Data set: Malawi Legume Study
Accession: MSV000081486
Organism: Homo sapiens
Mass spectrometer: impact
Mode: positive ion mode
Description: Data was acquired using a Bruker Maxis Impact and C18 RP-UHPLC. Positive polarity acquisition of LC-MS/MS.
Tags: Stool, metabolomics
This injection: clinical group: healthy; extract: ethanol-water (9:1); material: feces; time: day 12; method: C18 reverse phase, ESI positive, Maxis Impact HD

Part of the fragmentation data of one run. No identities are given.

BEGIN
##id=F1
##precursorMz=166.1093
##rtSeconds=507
84.0462[17]
86.0583[7]
107.0625[19]
110.0534[7]
123.0697[5]
124.0886[100]
124.8825[5]
125.0804[38]
148.0883[30]
150.0788[9]
END

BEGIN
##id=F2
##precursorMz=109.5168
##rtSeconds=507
88.0070[80]
97.0123[33]
106.0152[100]
END

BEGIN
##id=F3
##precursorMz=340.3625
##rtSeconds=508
80.9549[5]
88.0778[4]
123.0776[5]
149.1383[4]
167.1407[3]
182.0957[4]
209.9222[4]
231.8884[4]
265.2605[4]
305.3347[3]
321.3392[8]
338.0584[3]
338.1093[30]
338.3297[4]
340.3600[100]
END

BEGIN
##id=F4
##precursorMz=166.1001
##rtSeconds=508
83.0656[6]
94.0642[3]
107.0637[3]
123.0664[4]
123.0895[4]
124.0878[100]
125.0726[7]
148.0913[13]
150.0641[3]
150.0808[4]
166.0998[79]
END

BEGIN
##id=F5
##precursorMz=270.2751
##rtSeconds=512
90.9742[6]
99.1201[4]
123.0802[6]
148.0890[4]
162.0523[5]
183.0611[4]
200.8597[4]
213.1169[4]
230.1355[13]
231.1196[9]
239.1321[3]
243.1433[5]
254.1416[4]
268.1485[4]
270.2767[100]
END

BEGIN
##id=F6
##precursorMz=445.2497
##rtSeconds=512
90.9703[16]
128.9524[17]
133.0857[22]
163.9032[17]
169.0934[21]
173.9955[24]
184.8853[41]
185.8882[16]
191.0914[16]
208.9505[17]
248.8907[16]
312.8227[16]
342.7703[28]
383.3426[18]
442.3384[20]
443.2123[22]
443.2980[33]
443.3353[100]
END

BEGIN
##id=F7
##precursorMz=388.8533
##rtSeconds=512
82.9427[8]
101.0611[8]
120.9896[9]
170.0299[9]
172.9931[8]
184.8877[25]
252.8761[9]
286.8121[7]
295.9243[9]
320.8673[15]
321.0387[8]
321.1655[10]
341.1916[19]
346.2610[9]
386.2924[10]
386.3203[8]
387.2030[100]
387.2854[11]
END

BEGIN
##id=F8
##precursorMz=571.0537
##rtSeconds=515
117.0899[41]
175.1297[10]
184.8940[12]
186.1226[19]
190.0617[15]
206.8817[10]
267.1751[15]
283.2770[13]
285.2421[15]
300.2936[11]
313.1925[10]
320.8676[10]
336.9254[11]
431.2175[14]
513.4347[12]
568.5609[27]
569.4503[10]
571.0546[100]
END

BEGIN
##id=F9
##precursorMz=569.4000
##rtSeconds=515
117.0899[81]
157.1267[57]
162.9042[59]
200.9537[52]
206.0821[43]
281.2975[48]
285.2464[81]
302.2103[100]
311.3338[62]
313.2002[44]
331.2264[52]
336.9261[71]
337.1034[46]
353.8142[60]
515.8271[46]
546.3618[46]
560.2689[60]
567.2916[79]
END

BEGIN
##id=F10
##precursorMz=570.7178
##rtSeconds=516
77.0561[6]
117.0932[25]
175.1314[8]
214.1367[7]
226.9493[12]
273.1933[6]
300.2791[13]
337.1021[9]
339.2889[7]
368.9863[9]
412.0211[7]
439.3040[6]
553.3865[7]
554.4403[6]
560.2101[7]
568.4409[7]
568.5825[13]
570.7256[100]
END

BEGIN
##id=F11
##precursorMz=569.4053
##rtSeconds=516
81.0306[100]
81.0677[62]
117.0896[82]
123.0391[51]
133.0378[62]
184.8884[89]
215.1454[48]
247.1387[40]
294.9415[60]
302.1983[54]
310.3111[46]
311.3110[98]
337.1083[51]
371.2656[62]
403.1870[46]
531.3234[54]
532.8541[52]
567.3564[42]
END

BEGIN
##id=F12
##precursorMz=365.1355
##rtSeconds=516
90.9768[5]
128.9457[6]
145.0484[6]
158.9657[10]
162.9950[8]
168.0409[9]
184.0975[8]
214.9663[5]
224.0141[5]
226.9473[16]
243.1045[6]
252.8746[15]
284.2899[6]
337.8406[7]
348.1230[7]
349.3439[6]
363.1788[9]
365.1378[100]
END

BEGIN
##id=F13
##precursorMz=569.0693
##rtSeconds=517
81.0281[55]
101.0965[84]
158.9606[55]
175.1345[83]
186.1248[80]
215.1485[91]
244.1641[48]
256.8845[51]
282.2761[100]
300.2856[47]
313.2082[52]
342.2431[46]
352.8038[37]
400.0791[36]
430.9070[52]
546.0416[34]
567.2741[35]
567.3641[45]
END

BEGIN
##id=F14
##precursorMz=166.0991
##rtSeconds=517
84.0421[3]
84.0634[3]
86.0324[3]
107.0587[8]
114.0911[3]
123.0928[5]
124.0587[3]
124.0863[89]
125.0757[8]
148.0865[6]
166.0963[100]
END

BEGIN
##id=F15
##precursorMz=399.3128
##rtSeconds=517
81.0690[6]
82.9419[6]
87.0252[4]
104.0052[5]
163.9947[6]
181.0791[7]
184.8898[4]
190.0997[8]
190.9042[12]
197.1287[6]
226.0760[6]
258.1180[5]
284.1110[8]
310.1637[7]
347.9857[7]
354.2276[6]
397.3042[6]
399.3106[100]
END

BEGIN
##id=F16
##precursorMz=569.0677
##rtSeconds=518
81.0296[88]
117.0923[34]
158.9627[28]
184.8856[24]
186.0972[24]
186.1216[100]
195.9720[21]
218.9273[23]
226.9494[23]
267.1821[26]
273.1804[40]
283.2968[21]
321.8921[24]
353.7996[22]
362.9198[21]
430.9139[24]
497.3418[25]
566.5602[24]
END

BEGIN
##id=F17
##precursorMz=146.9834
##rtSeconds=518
121.9727[4]
123.9632[100]
130.0283[9]
133.9582[13]
146.9816[26]
END

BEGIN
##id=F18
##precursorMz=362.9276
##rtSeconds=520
90.9766[100]
158.9658[88]
164.1027[18]
185.8624[19]
195.9711[19]
209.0402[23]
212.7615[25]
226.9516[44]
231.0534[19]
297.1295[21]
319.9718[15]
322.9655[14]
361.1305[18]
361.1984[31]
END

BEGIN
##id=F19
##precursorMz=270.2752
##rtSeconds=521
82.9443[6]
104.9352[8]
120.0390[9]
124.0880[6]
133.9750[9]
148.0812[8]
160.9650[7]
171.1027[7]
187.0796[8]
190.0692[5]
200.0812[5]
230.1113[13]
230.1429[32]
231.1189[11]
242.1000[6]
243.1655[9]
254.1292[7]
270.2790[100]
END

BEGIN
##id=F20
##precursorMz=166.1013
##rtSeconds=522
81.0406[2]
84.0433[5]
107.0608[5]
123.0895[4]
124.0874[68]
125.0849[10]
148.0698[4]
148.0889[5]
166.0978[100]
END

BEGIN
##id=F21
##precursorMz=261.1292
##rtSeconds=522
90.9761[23]
107.9659[13]
115.0774[10]
120.0814[7]
147.1273[10]
206.1099[7]
216.1566[8]
217.8866[6]
224.1998[5]
242.1435[8]
244.1366[9]
261.1296[100]
END

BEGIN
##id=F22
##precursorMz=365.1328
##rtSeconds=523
90.9755[9]
101.0743[4]
158.9577[3]
184.8858[9]
185.8853[3]
191.0118[5]
193.0702[2]
217.8130[4]
226.9501[13]
241.2719[4]
252.8824[3]
319.2247[3]
322.9071[4]
324.1553[3]
338.0674[2]
362.4320[4]
363.1603[3]
365.1341[100]
END

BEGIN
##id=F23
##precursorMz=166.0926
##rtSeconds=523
84.0438[6]
107.0601[8]
109.0385[3]
123.0882[4]
124.0859[100]
125.0860[8]
148.0874[7]
149.0919[4]
END

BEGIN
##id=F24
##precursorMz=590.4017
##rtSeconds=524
118.9658[8]
235.1347[6]
244.1651[11]
256.9658[11]
263.2415[7]
286.8615[7]
291.2137[8]
366.7840[6]
385.9117[7]
438.9798[7]
505.3437[6]
571.0595[16]
587.3835[8]
587.4532[10]
587.5513[100]
588.3985[10]
588.5594[31]
590.3989[44]
END

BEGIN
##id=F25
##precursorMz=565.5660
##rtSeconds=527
90.9773[12]
158.9553[15]
226.9512[22]
281.2977[22]
282.2767[100]
283.2836[16]
299.2958[20]
300.2973[11]
309.3266[32]
310.3106[66]
311.3105[19]
327.3326[15]
352.8060[14]
462.6699[13]
562.3245[10]
562.3709[10]
563.3848[18]
565.5723[66]
END

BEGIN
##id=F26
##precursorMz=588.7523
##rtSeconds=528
81.0309[91]
87.0443[31]
99.0788[39]
117.0903[92]
175.1329[100]
184.8927[45]
186.1247[43]
215.1480[39]
233.1791[53]
261.1624[30]
267.1779[76]
305.8730[33]
317.9478[32]
532.9983[36]
586.4931[50]
END

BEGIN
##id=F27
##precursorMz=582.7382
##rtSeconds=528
82.0713[40]
115.0713[52]
118.0941[40]
168.0381[40]
175.1005[43]
184.8854[80]
195.9676[100]
215.1494[78]
239.0140[43]
263.2364[53]
274.8927[40]
282.2714[43]
337.0952[57]
405.4982[68]
514.8155[48]
559.3693[40]
574.3552[46]
580.3322[51]
END

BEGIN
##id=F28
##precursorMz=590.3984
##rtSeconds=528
81.0314[10]
117.0885[9]
175.1303[6]
186.1268[6]
215.1446[4]
244.1715[5]
247.8228[4]
252.8705[4]
273.1912[6]
284.8145[3]
287.1925[3]
331.2290[3]
587.5497[100]
588.3895[5]
588.5515[46]
588.7475[3]
588.8827[3]
590.4015[71]
END

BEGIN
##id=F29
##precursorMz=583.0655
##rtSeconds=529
77.0634[37]
80.9466[35]
138.0691[35]
152.9668[38]
184.8896[49]
185.1172[36]
186.1252[100]
190.0366[46]
206.1411[42]
215.1389[60]
231.0630[40]
233.1732[63]
269.8709[40]
327.2095[40]
331.9442[57]
337.1087[67]
447.2942[49]
467.3140[42]
END

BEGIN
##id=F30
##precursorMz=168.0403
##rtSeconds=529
81.0684[14]
82.0254[47]
109.0736[57]
111.0435[18]
124.0867[41]
125.0884[100]
126.0738[27]
127.0510[20]
127.0849[15]
127.1233[18]
140.0822[23]
150.0676[40]
150.0904[29]
151.0931[45]
152.0013[15]
153.1054[21]
166.1003[19]
168.0419[41]
END

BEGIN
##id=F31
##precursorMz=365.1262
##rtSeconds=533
80.9497[14]
90.9757[100]
158.9102[20]
158.9642[89]
173.9371[16]
177.0914[19]
184.8858[33]
195.0845[14]
196.8738[13]
226.9478[66]
252.8774[37]
262.9934[20]
297.1343[18]
309.1351[13]
320.8581[14]
354.0251[17]
363.1856[22]
363.2545[27]
END

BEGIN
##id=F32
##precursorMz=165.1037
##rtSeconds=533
83.0612[3]
106.0414[4]
107.0594[14]
123.0799[3]
124.0145[4]
124.0861[100]
125.0698[3]
137.0719[5]
137.1027[3]
141.0617[6]
146.9136[6]
148.0896[22]
149.0940[6]
150.1010[5]
END

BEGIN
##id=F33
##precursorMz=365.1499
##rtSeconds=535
90.9774[100]
137.0561[28]
158.9655[86]
162.0502[17]
162.9897[16]
184.8900[66]
193.0862[16]
197.0613[18]
226.9175[16]
226.9565[64]
251.1863[18]
252.8719[20]
298.9687[18]
302.8180[23]
307.2192[16]
313.1509[20]
325.3706[22]
357.9464[18]
END

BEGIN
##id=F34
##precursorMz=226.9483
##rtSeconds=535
90.9757[100]
116.9707[7]
117.9791[8]
124.1073[8]
158.9624[38]
187.0990[5]
209.1860[5]
END

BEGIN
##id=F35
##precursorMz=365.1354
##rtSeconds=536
90.9766[21]
123.0402[4]
124.0532[4]
125.0747[4]
158.9668[12]
161.1329[3]
168.0244[3]
170.0011[2]
179.1008[2]
184.8877[3]
209.0884[4]
215.1851[4]
226.9540[7]
272.1065[4]
294.9333[3]
295.9664[4]
317.1651[4]
365.1361[100]
END

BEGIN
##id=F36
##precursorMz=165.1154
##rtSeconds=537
83.0621[6]
84.0436[5]
85.0408[4]
107.0572[8]
119.0567[6]
120.9643[6]
122.0846[5]
124.0855[100]
125.0724[7]
137.0466[7]
137.1102[4]
147.0904[6]
147.1653[6]
148.0482[5]
148.0882[29]
149.0667[5]
149.0896[5]
165.1152[45]
END

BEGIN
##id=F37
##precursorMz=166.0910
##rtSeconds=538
81.0410[4]
84.0448[7]
107.0924[4]
124.0865[100]
125.0716[4]
148.0853[5]
149.0741[4]
END

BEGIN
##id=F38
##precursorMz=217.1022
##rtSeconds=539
80.9482[24]
90.9778[6]
158.0970[8]
158.1173[6]
217.1050[100]
END

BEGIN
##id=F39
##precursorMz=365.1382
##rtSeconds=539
81.0711[2]
90.9733[5]
151.9761[2]
158.9651[3]
163.1540[2]
165.0508[2]
170.0287[3]
177.0869[2]
184.8912[12]
226.9512[17]
240.8459[3]
252.8760[4]
293.1058[2]
297.8719[2]
338.1119[2]
343.1787[3]
345.1660[2]
365.1355[100]
END

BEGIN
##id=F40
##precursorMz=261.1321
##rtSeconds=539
89.9412[4]
90.9773[20]
107.9685[6]
123.0434[7]
148.0915[8]
154.9916[6]
172.1082[4]
203.1284[5]
209.9115[7]
213.9819[4]
218.1323[7]
233.9068[4]
237.9974[5]
261.1315[100]
END

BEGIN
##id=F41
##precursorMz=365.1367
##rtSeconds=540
90.9761[15]
126.0291[4]
129.0592[3]
153.0431[3]
158.9216[3]
158.9643[16]
160.9628[3]
177.1646[3]
184.8885[4]
226.9507[10]
235.1364[3]
252.8762[3]
253.1121[3]
305.1490[2]
326.1495[2]
346.3430[3]
347.3051[3]
365.1363[100]
END

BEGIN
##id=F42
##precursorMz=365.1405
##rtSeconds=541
80.9458[2]
82.9462[2]
90.9748[18]
149.1339[2]
158.9649[7]
184.8886[3]
197.1580[2]
226.9501[10]
227.9451[2]
233.9534[3]
242.1695[2]
248.9993[2]
250.1487[2]
271.0688[2]
297.1227[2]
320.8298[2]
345.2017[2]
365.1372[100]
END

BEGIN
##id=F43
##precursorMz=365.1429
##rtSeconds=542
85.0993[20]
90.9758[63]
148.0123[14]
158.9651[30]
159.9718[19]
198.9174[24]
215.0131[14]
219.0294[15]
225.0280[20]
226.9493[100]
248.1359[24]
297.1088[22]
309.1307[29]
317.9347[16]
317.9707[17]
329.2142[20]
333.2018[16]
363.1822[36]
END

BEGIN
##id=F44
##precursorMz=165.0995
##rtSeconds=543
83.0598[4]
107.0587[15]
122.0833[3]
123.0893[7]
124.0873[100]
125.0822[11]
148.0889[15]
END

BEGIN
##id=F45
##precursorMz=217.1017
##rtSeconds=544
80.9473[25]
90.9774[10]
145.0723[3]
148.0871[3]
158.0957[4]
165.1162[6]
172.1096[6]
173.1077[3]
176.0819[5]
189.1133[4]
214.1337[5]
217.1055[100]
END

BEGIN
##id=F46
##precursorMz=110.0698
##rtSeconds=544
85.0435[4]
88.0021[11]
93.0432[3]
97.0100[14]
98.0062[3]
100.9480[2]
105.9936[4]
106.0152[9]
107.0161[3]
110.0711[100]
END

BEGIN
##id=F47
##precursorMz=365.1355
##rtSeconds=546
90.9764[6]
124.0699[2]
151.9833[4]
158.9663[14]
160.0732[3]
163.1128[2]
184.8902[4]
202.1156[2]
209.0748[2]
226.9520[5]
243.0977[2]
252.8789[9]
256.2569[2]
291.1893[3]
305.0688[3]
322.9716[2]
363.2183[2]
365.1332[100]
END

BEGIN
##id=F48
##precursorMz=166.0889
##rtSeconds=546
83.0586[5]
84.0436[5]
107.0616[4]
124.0868[100]
125.0794[6]
148.0858[9]
149.0742[4]
151.0118[5]
END

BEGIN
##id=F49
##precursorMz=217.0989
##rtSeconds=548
80.9470[100]
90.9760[75]
105.0041[17]
132.0587[34]
142.0467[17]
151.9440[36]
153.0262[20]
175.0995[20]
199.0975[31]
END

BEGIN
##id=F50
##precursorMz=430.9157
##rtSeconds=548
87.9758[9]
90.9764[26]
149.0962[16]
158.9678[29]
163.1098[9]
165.0893[26]
182.8992[9]
191.0971[10]
226.9498[100]
252.8759[9]
263.0889[10]
278.8767[12]
329.1554[9]
345.9822[9]
362.9518[9]
428.3000[14]
429.2831[33]
429.3647[36]
END

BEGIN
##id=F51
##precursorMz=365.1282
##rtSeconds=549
80.9466[26]
90.9761[100]
107.9655[19]
138.9107[21]
147.0150[19]
151.0923[27]
158.9627[89]
160.9652[21]
181.0682[14]
207.0962[18]
213.0087[19]
226.9519[22]
237.1111[21]
249.1557[21]
252.8554[16]
301.1171[24]
320.8602[16]
363.2148[19]
END

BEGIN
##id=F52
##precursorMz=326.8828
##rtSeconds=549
90.9760[100]
107.9654[8]
111.0388[10]
155.0702[7]
158.9643[70]
164.9179[9]
167.0323[8]
190.0192[7]
190.0451[10]
191.0034[10]
230.0022[7]
240.9810[7]
251.2047[7]
272.1700[7]
283.1603[9]
285.1630[8]
307.1476[7]
325.1519[18]
END

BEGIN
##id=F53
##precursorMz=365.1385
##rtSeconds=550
90.9766[14]
91.9822[2]
156.9970[2]
158.9640[9]
163.0009[2]
184.8887[5]
191.0166[2]
226.9517[23]
228.9497[2]
237.8556[3]
252.8707[3]
253.0371[2]
281.1407[2]
283.0137[2]
289.1393[2]
325.0450[2]
363.1740[3]
365.1364[100]
END

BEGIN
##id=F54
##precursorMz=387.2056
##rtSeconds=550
80.9464[7]
105.0760[7]
109.0631[7]
152.0066[6]
163.0022[9]
168.0459[6]
184.8937[12]
216.0629[6]
216.9215[6]
283.1556[13]
339.3415[6]
346.1996[8]
371.2200[7]
385.1830[8]
385.2562[25]
385.3027[13]
385.3540[6]
387.2020[100]
END

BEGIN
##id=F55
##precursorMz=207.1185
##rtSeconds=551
83.0578[23]
124.0869[17]
125.0891[18]
148.0838[41]
149.0662[14]
149.1051[39]
150.0663[81]
150.0904[13]
164.0956[24]
165.0766[23]
165.1167[100]
166.0970[26]
186.9773[14]
190.0889[18]
192.0730[19]
END

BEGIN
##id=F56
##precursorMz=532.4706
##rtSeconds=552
90.9762[33]
109.1168[10]
184.8952[7]
218.9249[7]
226.8796[7]
226.9543[90]
253.9362[9]
304.2845[7]
337.0982[7]
401.0026[7]
401.2243[10]
444.3604[9]
490.3777[8]
529.3694[9]
530.0222[8]
530.2576[7]
530.8591[9]
532.4653[100]
END

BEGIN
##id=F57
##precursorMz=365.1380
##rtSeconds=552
90.9761[12]
99.1140[2]
119.0802[2]
158.9692[5]
170.0337[2]
184.8924[5]
207.0855[3]
226.9482[12]
231.9969[2]
233.9476[2]
243.0957[3]
251.1453[3]
253.9325[3]
263.0762[2]
305.1773[2]
320.8759[4]
330.9862[2]
365.1378[100]
END

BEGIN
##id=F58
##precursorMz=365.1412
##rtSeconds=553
90.9764[10]
137.0567[2]
147.0103[2]
158.9626[6]
160.9717[3]
162.9944[2]
226.9487[8]
240.1272[2]
252.8728[2]
258.9127[2]
261.0189[3]
265.1399[3]
273.1372[2]
299.0997[3]
301.1726[2]
321.1757[2]
363.2222[2]
365.1368[100]
END

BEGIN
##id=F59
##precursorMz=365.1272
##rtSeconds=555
80.9505[17]
90.9757[100]
124.0895[16]
137.0922[18]
158.9626[53]
162.9954[16]
184.8901[49]
184.9870[15]
193.0900[21]
196.1166[16]
226.9513[82]
289.1237[18]
307.1345[17]
319.2812[24]
320.0920[14]
323.1644[20]
363.1614[23]
363.2178[34]
END

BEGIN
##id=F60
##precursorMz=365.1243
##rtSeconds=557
90.9767[78]
101.0597[12]
136.1204[18]
158.9617[85]
159.9679[21]
163.0010[25]
181.0427[12]
184.8843[12]
195.9721[28]
226.9495[100]
230.9879[14]
241.2757[17]
259.1743[13]
288.9828[13]
299.1379[12]
305.1844[14]
307.1636[12]
363.1856[15]
END
